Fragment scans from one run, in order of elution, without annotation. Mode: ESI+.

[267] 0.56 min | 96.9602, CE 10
<mass>60.208 65.811 68.124 68.805 71.280 80.165</mass>
<rel>75 75 100 74 70 75</rel>

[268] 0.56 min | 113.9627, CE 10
<mass>72.937 100.393</mass>
<rel>100 74</rel>

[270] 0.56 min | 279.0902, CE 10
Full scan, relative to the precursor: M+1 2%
<mass>181.810 201.048 213.884 214.037 242.904 279.091</mass>
<rel>13 14 26 12 15 100</rel>

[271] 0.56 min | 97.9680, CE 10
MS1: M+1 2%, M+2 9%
<mass>70.745 76.386 85.393</mass>
<rel>33 100 30</rel>

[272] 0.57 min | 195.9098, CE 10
<mass>91.056 112.954 137.090 156.961 183.010</mass>
<rel>39 100 39 95 37</rel>

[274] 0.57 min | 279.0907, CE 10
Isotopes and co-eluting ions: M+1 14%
<mass>71.029 90.946 106.005 129.075 141.069 172.860 201.021 201.043 213.889 241.879 279.092</mass>
<rel>19 26 27 19 51 44 22 100 20 26 21</rel>

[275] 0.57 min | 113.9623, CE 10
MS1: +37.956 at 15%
<mass>65.691 100.973</mass>
<rel>93 100</rel>

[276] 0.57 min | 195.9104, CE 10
<mass>72.935 139.963 154.968 158.960</mass>
<rel>41 78 100 65</rel>

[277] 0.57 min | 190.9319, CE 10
<mass>103.954 105.966 133.897 134.897 135.041</mass>
<rel>100 58 89 70 62</rel>

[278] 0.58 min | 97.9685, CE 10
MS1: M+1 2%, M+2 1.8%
<mass>61.685 63.417 71.458 71.800 76.501 76.514 83.123 96.040</mass>
<rel>52 50 93 57 100 50 50 50</rel>

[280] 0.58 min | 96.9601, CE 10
<mass>61.186 64.753 65.072 72.553 73.757 91.137</mass>
<rel>82 100 82 78 89 78</rel>

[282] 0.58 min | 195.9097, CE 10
<mass>51.549 52.998 53.892 59.786 65.264 67.578 83.660 94.196 103.728 118.476 148.674 176.480</mass>
<rel>88 82 82 94 94 88 94 82 82 82 88 100</rel>

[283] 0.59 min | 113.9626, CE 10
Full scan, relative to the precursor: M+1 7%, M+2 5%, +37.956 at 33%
<mass>74.308 102.736 104.129</mass>
<rel>93 93 100</rel>

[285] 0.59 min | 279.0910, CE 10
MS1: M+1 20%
<mass>63.964 132.930 156.866 164.099 171.865 172.860 173.053 177.123 180.202 199.857 201.046 202.051 253.733 279.089</mass>
<rel>21 54 73 22 28 36 66 31 45 30 60 36 22 100</rel>

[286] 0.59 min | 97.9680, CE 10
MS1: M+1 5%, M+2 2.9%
<mass>50.989 53.858 57.010 62.243 67.171 74.909 80.599 82.689</mass>
<rel>29 29 100 29 33 29 27 29</rel>

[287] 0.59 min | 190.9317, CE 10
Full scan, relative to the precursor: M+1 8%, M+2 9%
<mass>67.961 108.884 115.920 123.090 131.928 138.138 150.914</mass>
<rel>76 76 67 71 67 71 100</rel>

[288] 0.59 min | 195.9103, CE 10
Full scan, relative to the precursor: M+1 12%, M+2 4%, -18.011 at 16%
<mass>81.679 106.467 111.080 124.967 136.932 169.512 179.413 187.619</mass>
<rel>61 65 100 65 65 65 65 74</rel>

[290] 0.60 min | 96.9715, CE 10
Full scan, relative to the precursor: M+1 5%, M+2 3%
<mass>71.641 73.349 90.334 90.888</mass>
<rel>34 100 45 34</rel>

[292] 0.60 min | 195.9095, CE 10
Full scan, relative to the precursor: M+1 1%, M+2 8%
<mass>78.093 84.350 148.690 189.339</mass>
<rel>93 100 93 93</rel>

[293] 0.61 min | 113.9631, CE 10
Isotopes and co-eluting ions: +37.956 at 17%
<mass>53.406 69.844 79.918 82.350 102.985 112.431</mass>
<rel>100 82 82 88 82 88</rel>

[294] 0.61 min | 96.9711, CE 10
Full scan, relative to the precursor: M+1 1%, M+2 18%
<mass>50.731 80.550 83.163</mass>
<rel>100 94 94</rel>

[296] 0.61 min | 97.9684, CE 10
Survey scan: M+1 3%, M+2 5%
<mass>61.101 73.168 73.481 78.163 96.252</mass>
<rel>100 100 100 100 100</rel>

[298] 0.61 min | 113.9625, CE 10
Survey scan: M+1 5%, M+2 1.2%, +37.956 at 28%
<mass>51.452 55.096 97.620</mass>
<rel>100 75 75</rel>

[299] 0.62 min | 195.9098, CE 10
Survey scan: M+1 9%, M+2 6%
<mass>57.009 72.938 74.098 193.948</mass>
<rel>28 26 100 26</rel>

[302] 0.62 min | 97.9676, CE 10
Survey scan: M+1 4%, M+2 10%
<mass>63.338</mass>
<rel>100</rel>

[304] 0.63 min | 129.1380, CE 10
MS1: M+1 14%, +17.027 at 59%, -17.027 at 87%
<mass>52.755 53.050 53.347 60.431 65.860 68.559 68.983 121.646</mass>
<rel>30 29 31 33 49 31 100 31</rel>

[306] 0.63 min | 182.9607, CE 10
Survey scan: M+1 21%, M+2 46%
<mass>66.970 91.010 97.967 110.896 153.975</mass>
<rel>48 52 100 72 93</rel>

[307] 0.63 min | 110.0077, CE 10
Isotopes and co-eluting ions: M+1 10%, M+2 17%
<mass>56.629 64.381 72.447 88.366 96.321 106.636</mass>
<rel>100 94 88 94 88 94</rel>

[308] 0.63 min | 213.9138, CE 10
<mass>117.976 143.889 146.824 168.133 172.863</mass>
<rel>100 44 47 44 62</rel>

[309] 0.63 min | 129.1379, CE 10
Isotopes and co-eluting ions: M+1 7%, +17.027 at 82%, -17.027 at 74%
<mass>62.809 68.983 69.546 89.703</mass>
<rel>79 100 79 74</rel>

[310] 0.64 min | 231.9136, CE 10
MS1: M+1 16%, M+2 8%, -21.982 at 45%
<mass>76.909 154.968 155.016 160.873 172.932 183.963 193.927 219.139</mass>
<rel>43 85 38 35 65 100 85 43</rel>

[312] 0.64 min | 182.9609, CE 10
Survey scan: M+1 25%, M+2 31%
<mass>84.923 97.967 124.968 136.003 141.955 152.927</mass>
<rel>38 70 87 30 32 100</rel>

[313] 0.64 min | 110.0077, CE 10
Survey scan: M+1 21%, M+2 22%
<mass>68.414 75.961 105.488</mass>
<rel>24 31 100</rel>

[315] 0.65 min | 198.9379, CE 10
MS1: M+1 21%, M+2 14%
<mass>91.998 108.958 140.908 166.952 174.154 175.164 182.961 184.964 184.971</mass>
<rel>25 100 38 33 23 33 95 54 62</rel>

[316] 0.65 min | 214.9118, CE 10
<mass>59.067 106.126 122.945 125.068 130.973 155.971 174.964 176.874 182.960 198.937</mass>
<rel>36 27 41 25 66 100 57 36 34 55</rel>

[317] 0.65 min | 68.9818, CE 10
<mass>50.911</mass>
<rel>100</rel>

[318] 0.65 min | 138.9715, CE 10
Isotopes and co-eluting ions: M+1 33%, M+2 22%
<mass>61.125 61.828 65.742 71.914 76.844 98.975 103.501 124.926 135.747</mass>
<rel>55 58 58 55 55 100 58 55 55</rel>

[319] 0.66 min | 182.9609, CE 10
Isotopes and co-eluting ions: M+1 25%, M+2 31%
<mass>81.965 100.975 116.991 126.974 143.950</mass>
<rel>100 85 88 73 66</rel>

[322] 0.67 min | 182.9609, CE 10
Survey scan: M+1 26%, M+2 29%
<mass>65.042 67.985 97.967 108.962 126.976 138.972 141.003 142.147</mass>
<rel>100 39 89 95 76 50 37 92</rel>

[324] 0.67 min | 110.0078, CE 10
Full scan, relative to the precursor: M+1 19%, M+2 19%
<mass>60.440 74.921 91.708 96.800 97.630</mass>
<rel>44 50 39 41 100</rel>

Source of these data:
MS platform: Waters SYNAPT G2-S
